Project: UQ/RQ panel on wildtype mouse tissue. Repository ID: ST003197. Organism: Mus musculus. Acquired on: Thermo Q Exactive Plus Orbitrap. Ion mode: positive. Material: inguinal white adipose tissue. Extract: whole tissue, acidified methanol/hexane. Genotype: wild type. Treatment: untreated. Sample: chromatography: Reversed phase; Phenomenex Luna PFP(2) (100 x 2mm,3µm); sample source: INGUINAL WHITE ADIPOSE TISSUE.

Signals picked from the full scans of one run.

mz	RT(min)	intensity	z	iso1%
945.727	4.80	4.8e4	-	-
780.687	4.80	4.2e4	-	-
702.534	4.80	2.8e4	-	-
701.518	4.80	2.8e4	-	-
970.752	4.80	2.7e4	-	-
691.500	4.80	2.7e4	1	42
600.486	4.80	2.5e4	-	-
735.535	4.80	2.2e4	-	-
696.579	4.80	2.1e4	-	-
678.011	4.80	2.0e4	-	-
693.467	4.80	1.8e4	-	-
690.016	4.80	1.8e4	-	-
988.783	4.80	1.5e4	-	-
729.421	4.81	4.6e4	-	-
815.675	4.81	4.1e4	-	-
775.570	4.81	4.0e4	-	-
773.561	4.81	3.9e4	-	-
642.363	4.81	3.0e4	-	-
977.720	4.81	2.6e4	-	-
717.536	4.81	1.9e4	-	-
613.613	4.82	4.5e4	-	-
619.531	4.82	3.4e4	-	-
633.508	4.82	3.1e4	-	-
972.756	4.82	2.8e4	-	-
616.472	4.82	2.6e4	-	-
627.463	4.82	2.3e4	-	-
630.785	4.82	1.6e4	-	-
672.470	4.82	1.5e4	-	-
651.554	4.83	3.2e4	-	-
972.772	4.83	2.9e4	-	-
672.630	4.83	2.7e4	-	-
661.434	4.83	1.9e4	-	-
740.651	4.83	1.6e4	-	-
743.586	4.84	3.4e4	1	73
772.571	4.84	2.1e4	-	-
746.556	4.84	1.5e4	-	-
739.631	4.84	1.5e4	-	-
787.580	4.85	3.8e4	-	-
705.644	4.85	2.5e4	-	-
739.515	4.86	4.0e4	-	-
786.572	4.86	3.9e4	-	-
799.569	4.86	3.7e4	-	-
836.605	4.86	2.4e4	-	-
697.537	4.86	2.2e4	-	-
692.575	4.87	2.8e4	-	-
762.690	4.87	2.5e4	-	-
707.483	4.87	1.5e4	-	-
766.517	4.88	2.6e4	-	-
656.504	4.88	2.1e4	-	-
983.702	4.89	3.6e4	-	-
726.454	4.89	2.9e4	-	-
713.447	4.89	2.4e4	-	-
986.763	4.90	4.6e4	-	-
975.715	4.90	3.4e4	-	-
980.810	4.90	2.9e4	-	-
793.562	4.90	2.0e4	-	-
705.510	4.90	1.5e4	-	-
820.720	4.91	2.7e4	-	-
630.479	4.91	2.6e4	-	-
642.370	4.91	2.2e4	-	-
737.564	4.92	4.8e4	-	-
628.595	4.92	3.4e4	-	-
686.638	4.92	2.8e4	-	-
677.478	4.92	2.5e4	-	-
982.278	4.92	2.4e4	-	-
810.589	4.92	2.1e4	-	-
777.565	4.92	2.0e4	-	-
783.604	4.93	4.0e4	-	-
946.756	4.93	3.4e4	-	-
665.570	4.93	2.9e4	-	-
763.586	4.93	2.7e4	-	-
845.710	4.93	2.5e4	-	-
722.503	4.94	4.0e4	-	-
718.657	4.94	2.2e4	1	50
807.576	4.94	2.0e4	-	-
635.450	4.94	1.8e4	-	-
835.610	4.95	4.3e4	1	42
654.567	4.95	4.1e4	-	-
746.549	4.95	4.0e4	2	47
757.585	4.95	3.2e4	-	-
734.631	4.95	3.2e4	-	-
818.703	4.95	3.0e4	-	-
733.046	4.95	2.9e4	-	-
730.552	4.95	2.8e4	-	-
746.050	4.95	2.6e4	1	74
847.726	4.95	2.6e4	-	-
725.529	4.95	2.3e4	-	-
705.522	4.95	2.2e4	-	-
821.606	4.95	2.1e4	-	-
751.537	4.95	1.7e4	-	-
822.693	4.96	4.5e4	-	-
801.587	4.96	4.0e4	-	-
605.536	4.96	3.5e4	-	-
733.538	4.96	3.5e4	-	-
770.639	4.96	3.0e4	-	-
773.665	4.96	2.7e4	-	-
788.605	4.96	2.6e4	-	-
693.027	4.96	1.6e4	-	-
785.635	4.97	3.7e4	-	-
621.434	4.97	3.6e4	-	-
796.659	4.97	3.0e4	-	-
817.714	4.97	2.8e4	-	-
616.481	4.97	2.8e4	-	-
731.564	4.97	2.5e4	-	-
646.467	4.97	1.7e4	-	-
673.495	4.98	4.1e4	-	-
970.761	4.98	4.0e4	-	-
617.506	4.98	3.5e4	-	-
713.433	4.98	2.9e4	-	-
688.537	4.98	2.7e4	-	-
605.408	4.98	1.8e4	-	-
719.532	4.98	1.7e4	-	-
732.542	4.99	2.5e4	-	-
610.390	4.99	2.0e4	-	-
790.585	4.99	1.9e4	-	-
782.694	4.99	1.8e4	-	-
650.448	4.99	1.6e4	-	-
978.717	5.01	2.9e4	1	78
752.504	5.01	2.7e4	-	-
639.408	5.01	2.6e4	-	-
642.607	5.01	2.2e4	1	39
782.708	5.01	2.1e4	-	-
647.564	5.01	1.9e4	-	-
792.679	5.02	4.5e4	1	35
950.682	5.02	4.3e4	-	-
787.577	5.02	4.2e4	-	-
645.452	5.02	4.1e4	-	-
766.656	5.02	3.9e4	1	46
788.593	5.02	3.5e4	-	-
985.716	5.02	3.5e4	-	-
822.735	5.02	3.1e4	-	-
761.574	5.02	3.0e4	-	-
795.593	5.02	1.8e4	-	-
693.466	5.02	1.7e4	-	-
707.475	5.02	1.7e4	-	-
777.583	5.02	1.6e4	-	-
740.642	5.02	1.5e4	-	-
849.753	5.03	4.0e4	-	-
674.635	5.03	3.3e4	1	42
791.558	5.03	1.6e4	-	-
771.621	5.04	4.8e4	1	62
652.639	5.04	2.2e4	-	-
700.556	5.04	2.1e4	-	-
767.674	5.04	2.0e4	-	-
726.578	5.04	1.5e4	-	-
715.530	5.05	4.7e4	-	-
948.742	5.05	4.5e4	-	-
741.535	5.05	4.3e4	1	55
983.700	5.05	4.1e4	1	62
716.550	5.05	3.5e4	-	-
720.615	5.05	3.0e4	1	60
642.372	5.05	2.2e4	-	-
762.568	5.05	1.6e4	-	-
605.415	5.05	1.5e4	-	-
954.713	5.06	4.5e4	-	-
975.703	5.06	2.6e4	-	-
986.730	5.06	2.3e4	-	-
831.639	5.08	3.7e4	-	-
801.571	5.08	2.7e4	-	-
793.561	5.08	2.4e4	-	-
786.659	5.08	2.4e4	-	-
983.280	5.08	1.7e4	-	-
642.367	5.09	2.5e4	-	-
757.574	5.10	3.0e4	-	-
781.564	5.10	2.7e4	-	-
847.755	5.10	2.6e4	-	-
703.416	5.10	2.5e4	-	-
628.607	5.10	2.3e4	-	-
600.606	5.10	1.4e4	-	-
820.722	5.11	4.1e4	1	32
977.685	5.11	4.0e4	1	61
819.724	5.11	3.6e4	-	-
739.587	5.11	3.6e4	1	56
616.469	5.11	2.5e4	-	-
751.540	5.12	1.6e4	-	-
633.514	5.12	1.6e4	-	-
811.607	5.13	3.5e4	-	-
809.593	5.13	3.0e4	-	-
913.209	5.13	2.3e4	-	-
651.453	5.13	1.7e4	-	-
990.661	5.13	1.7e4	-	-
745.538	5.13	1.6e4	-	-
713.444	5.14	3.4e4	-	-
804.677	5.14	3.3e4	1	47
679.478	5.14	3.1e4	-	-
683.432	5.14	2.7e4	-	-
635.558	5.14	2.6e4	-	-
774.576	5.14	2.3e4	-	-
670.433	5.14	2.1e4	-	-
748.552	5.14	1.9e4	-	-
727.464	5.14	1.8e4	-	-
900.202	5.14	1.5e4	-	-
613.615	5.15	4.5e4	-	-
831.652	5.15	4.4e4	-	-
671.466	5.15	4.2e4	-	-
988.686	5.15	3.9e4	-	-
644.506	5.15	3.1e4	-	-
799.575	5.15	2.8e4	-	-
732.548	5.15	2.7e4	1	57
778.661	5.15	2.6e4	-	-
613.491	5.15	2.4e4	-	-
793.569	5.15	2.1e4	-	-
611.358	5.15	2.0e4	-	-
784.602	5.15	1.7e4	-	-
784.591	5.16	2.4e4	-	-
973.668	5.16	2.1e4	-	-
873.735	5.17	3.4e4	-	-
974.648	5.17	2.8e4	1	83
674.504	5.17	2.7e4	-	-
797.632	5.17	2.6e4	-	-
825.697	5.17	2.5e4	-	-
766.524	5.17	2.4e4	-	-
710.627	5.17	2.2e4	1	52
812.671	5.17	2.0e4	-	-
833.587	5.17	1.8e4	-	-
749.532	5.17	1.6e4	-	-
993.795	5.18	4.1e4	-	-
621.426	5.18	3.2e4	-	-
748.548	5.18	2.1e4	-	-
643.443	5.18	2.1e4	-	-
767.538	5.18	2.1e4	-	-
770.612	5.18	1.9e4	-	-
660.497	5.18	1.7e4	-	-
991.656	5.18	1.7e4	-	-
615.496	5.19	4.9e4	-	-
838.729	5.19	4.2e4	-	-
672.531	5.20	3.0e4	-	-
649.440	5.20	2.6e4	-	-
832.646	5.20	2.4e4	-	-
781.578	5.21	1.8e4	-	-
972.790	5.22	2.5e4	-	-
809.709	5.22	2.3e4	-	-
786.580	5.22	1.7e4	-	-
824.747	5.24	2.5e4	-	-
646.470	5.24	1.5e4	-	-
833.600	5.25	1.7e4	-	-
952.755	5.26	4.7e4	-	-
954.722	5.26	3.9e4	-	-
659.529	5.26	3.1e4	-	-
688.523	5.26	2.4e4	-	-
649.455	5.26	2.3e4	-	-
616.475	5.26	2.2e4	-	-
825.579	5.26	2.2e4	-	-
644.622	5.26	2.1e4	1	33
693.470	5.26	1.8e4	-	-
974.693	5.26	1.8e4	-	-
770.606	5.26	1.8e4	-	-
620.632	5.27	4.6e4	1	49
645.464	5.27	3.1e4	-	-
801.574	5.27	2.7e4	-	-
751.527	5.27	1.7e4	-	-
747.545	5.27	1.6e4	-	-
727.578	5.27	1.5e4	-	-
733.542	5.27	1.5e4	-	-
975.711	5.28	2.1e4	-	-
987.743	5.28	1.9e4	-	-
729.536	5.28	1.8e4	-	-
901.750	5.29	4.9e4	-	-
837.740	5.29	4.5e4	-	-
610.603	5.29	3.3e4	1	43
958.685	5.29	2.8e4	-	-
773.567	5.29	2.6e4	-	-
744.574	5.29	2.0e4	-	-
717.546	5.29	1.9e4	-	-
757.582	5.30	4.6e4	1	57
815.705	5.30	4.4e4	-	-
783.582	5.30	4.0e4	1	65
814.695	5.30	3.9e4	-	-
787.596	5.30	2.3e4	-	-
819.599	5.30	2.3e4	-	-
760.574	5.30	2.3e4	-	-
736.655	5.30	1.9e4	-	-
835.587	5.31	3.4e4	-	-
822.738	5.31	3.3e4	-	-
677.469	5.31	1.8e4	-	-
863.633	5.32	4.8e4	-	-
631.568	5.32	4.5e4	-	-
954.702	5.32	4.4e4	-	-
962.757	5.32	3.4e4	-	-
821.741	5.32	3.2e4	-	-
617.595	5.32	2.4e4	-	-
687.438	5.32	2.2e4	-	-
648.476	5.32	2.2e4	-	-
723.508	5.32	2.1e4	-	-
673.491	5.33	3.8e4	-	-
785.569	5.33	3.6e4	-	-
930.670	5.33	3.2e4	-	-
837.621	5.33	3.2e4	-	-
752.508	5.33	3.1e4	-	-
626.394	5.33	2.7e4	-	-
649.433	5.33	2.6e4	-	-
766.523	5.33	2.1e4	-	-
769.607	5.33	1.8e4	1	70
727.469	5.33	1.7e4	-	-
684.445	5.33	1.6e4	-	-
708.133	5.34	4.8e4	1	51
979.684	5.34	3.4e4	-	-
799.561	5.34	2.9e4	-	-
956.699	5.34	2.9e4	-	-
670.420	5.34	2.6e4	-	-
635.455	5.34	2.4e4	-	-
903.206	5.34	2.3e4	-	-
812.735	5.34	2.2e4	-	-
716.563	5.34	2.1e4	-	-
693.459	5.34	2.0e4	-	-
660.507	5.34	1.9e4	-	-
803.590	5.34	1.8e4	-	-
992.680	5.34	1.7e4	-	-
796.549	5.34	1.7e4	-	-
605.414	5.34	1.7e4	-	-
742.595	5.34	1.5e4	-	-
691.500	5.34	1.5e4	-	-
817.704	5.35	4.5e4	1	60
832.719	5.35	4.0e4	-	-
806.694	5.35	4.0e4	-	-
948.781	5.35	4.0e4	-	-
976.669	5.35	3.6e4	-	-
890.206	5.35	2.4e4	-	-
916.210	5.35	2.1e4	-	-
666.685	5.35	1.8e4	-	-
800.585	5.35	1.7e4	-	-
745.546	5.35	1.7e4	-	-
889.201	5.35	1.6e4	-	-
811.630	5.36	3.7e4	-	-
731.562	5.36	3.2e4	-	-
902.209	5.36	2.5e4	-	-
981.691	5.36	2.4e4	-	-
667.442	5.36	2.3e4	-	-
960.720	5.36	1.7e4	-	-
792.570	5.36	1.6e4	-	-
979.693	5.37	3.5e4	-	-
877.649	5.37	2.6e4	-	-
715.585	5.37	1.5e4	-	-
722.500	5.38	3.9e4	-	-
977.679	5.38	3.8e4	-	-
831.756	5.38	2.8e4	-	-
639.415	5.38	2.4e4	-	-
677.482	5.38	2.3e4	-	-
672.518	5.38	2.2e4	-	-
774.585	5.38	2.0e4	-	-
861.636	5.39	4.4e4	-	-
614.487	5.39	3.7e4	-	-
787.588	5.39	2.9e4	1	56
659.516	5.39	2.6e4	-	-
962.738	5.39	2.3e4	-	-
810.573	5.39	2.1e4	-	-
687.445	5.39	2.1e4	-	-
851.607	5.39	2.0e4	-	-
791.556	5.39	2.0e4	-	-
746.557	5.39	2.0e4	-	-
776.574	5.39	1.9e4	-	-
611.601	5.39	1.7e4	-	-
958.712	5.39	1.7e4	-	-
797.565	5.40	2.4e4	-	-
946.764	5.41	4.5e4	-	-
839.645	5.41	4.0e4	-	-
631.464	5.41	2.5e4	-	-
670.406	5.41	2.5e4	-	-
994.805	5.42	1.7e4	-	-
821.595	5.42	1.7e4	-	-
623.506	5.43	1.9e4	-	-
743.546	5.43	1.9e4	1	75
605.414	5.43	1.8e4	-	-
617.594	5.43	1.6e4	-	-
795.605	5.43	1.5e4	-	-
608.641	5.44	4.1e4	1	48
861.621	5.44	3.9e4	-	-
619.529	5.44	3.4e4	1	59
766.529	5.44	3.0e4	-	-
825.584	5.44	2.0e4	-	-
771.599	5.44	1.9e4	-	-
978.711	5.44	1.7e4	-	-
737.548	5.46	3.0e4	-	-
775.567	5.46	2.8e4	-	-
644.505	5.46	2.8e4	-	-
797.596	5.46	2.5e4	-	-
819.584	5.46	2.4e4	1	33
981.665	5.46	2.1e4	-	-
721.587	5.47	3.9e4	-	-
727.448	5.47	2.6e4	-	-
827.585	5.47	2.5e4	-	-
732.551	5.47	2.4e4	-	-
675.501	5.47	2.3e4	-	-
748.542	5.47	1.5e4	-	-
733.541	5.47	1.5e4	-	-
932.827	5.48	2.2e4	-	-
621.422	5.48	2.2e4	-	-
613.509	5.48	1.5e4	-	-
727.463	5.49	1.9e4	-	-
983.680	5.49	1.5e4	-	-
659.531	5.50	2.8e4	-	-
972.793	5.50	2.3e4	-	-
851.578	5.50	1.7e4	-	-
689.486	5.50	1.6e4	-	-
989.730	5.50	1.5e4	-	-
930.676	5.51	2.7e4	-	-
827.599	5.51	2.3e4	-	-
991.712	5.52	3.5e4	1	76
955.699	5.52	3.5e4	-	-
879.647	5.53	4.4e4	-	-
